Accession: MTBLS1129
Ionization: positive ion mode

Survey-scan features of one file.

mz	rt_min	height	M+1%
558.016	4.10	1.4e4	-
827.256	4.10	1.4e4	120
554.019	4.10	1.2e4	-
665.221	4.10	1.2e4	-
661.212	4.10	1.2e4	-
558.343	4.10	1.2e4	122
554.184	4.10	1.0e4	-
661.415	4.10	9.3e3	-
675.018	4.10	9.2e3	-
554.674	4.10	8.3e3	95
828.744	4.10	7.8e3	-
666.212	4.10	7.7e3	-
667.006	4.10	6.7e3	-
661.616	4.10	6.5e3	-
575.349	4.10	6.0e3	81
662.406	4.10	5.0e3	-
553.848	4.10	4.9e3	-
568.011	4.10	4.7e3	-
669.005	4.10	4.4e3	-
427.266	4.10	4.3e3	-
667.592	4.10	4.2e3	-
667.391	4.10	3.7e3	-
674.217	4.10	2.4e4	43
673.825	4.10	2.4e4	-
838.511	4.10	2.1e4	52
564.851	4.10	2.0e4	140
674.818	4.10	1.7e4	35
675.409	4.10	1.7e4	-
564.028	4.10	1.6e4	145
565.355	4.10	1.6e4	-
837.021	4.10	1.6e4	51
565.847	4.10	1.6e4	63
565.682	4.10	1.3e4	104
838.263	4.10	1.3e4	133
562.179	4.10	1.3e4	45
674.026	4.10	1.3e4	-
561.354	4.10	1.1e4	70
670.018	4.10	1.1e4	-
670.220	4.10	1.0e4	-
561.189	4.10	9.2e3	100
562.013	4.10	8.9e3	97
670.418	4.10	8.4e3	-
554.839	4.10	8.0e3	75
566.672	4.10	7.0e3	-
839.752	4.10	6.7e3	-
669.817	4.10	5.4e3	-
679.817	4.10	5.4e3	-
671.010	4.10	5.3e3	-
679.422	4.10	5.0e3	-
660.002	4.10	4.8e3	-
219.896	4.10	4.6e3	-
562.515	4.10	4.6e3	99
676.398	4.10	4.6e3	-
650.996	4.10	4.5e3	-
668.605	4.10	3.9e3	-
559.503	4.10	3.4e3	-
659.801	4.10	3.4e3	-
695.420	4.10	3.3e3	-
682.029	4.11	2.5e4	-
683.024	4.11	2.4e4	-
572.191	4.11	2.4e4	126
849.517	4.11	2.0e4	52
573.185	4.11	1.9e4	-
571.365	4.11	1.7e4	109
683.623	4.11	1.7e4	36
848.026	4.11	1.6e4	166
684.416	4.11	1.4e4	-
573.018	4.11	1.3e4	109
849.270	4.11	1.3e4	127
569.518	4.11	1.3e4	-
568.692	4.11	1.2e4	60
682.832	4.11	1.2e4	-
684.019	4.11	1.2e4	-
568.859	4.11	1.1e4	-
678.825	4.11	1.1e4	-
679.025	4.11	9.2e3	-
573.520	4.11	8.5e3	-
683.825	4.11	8.3e3	-
850.756	4.11	7.0e3	-
574.181	4.11	6.8e3	-
574.013	4.11	6.4e3	-
679.227	4.11	6.0e3	-
850.511	4.11	5.5e3	91
590.025	4.11	5.3e3	-
560.177	4.11	4.7e3	-
668.806	4.11	4.5e3	-
570.182	4.11	4.5e3	-
567.683	4.11	4.4e3	110
677.411	4.11	4.3e3	-
559.338	4.11	4.1e3	-
691.435	4.12	2.5e4	-
578.701	4.12	2.2e4	136
691.828	4.12	2.1e4	51
690.833	4.12	2.1e4	-
692.426	4.12	1.8e4	44
860.523	4.12	1.7e4	74
859.035	4.12	1.6e4	164
860.275	4.12	1.5e4	106
576.031	4.12	1.4e4	-
684.216	4.12	1.4e4	-
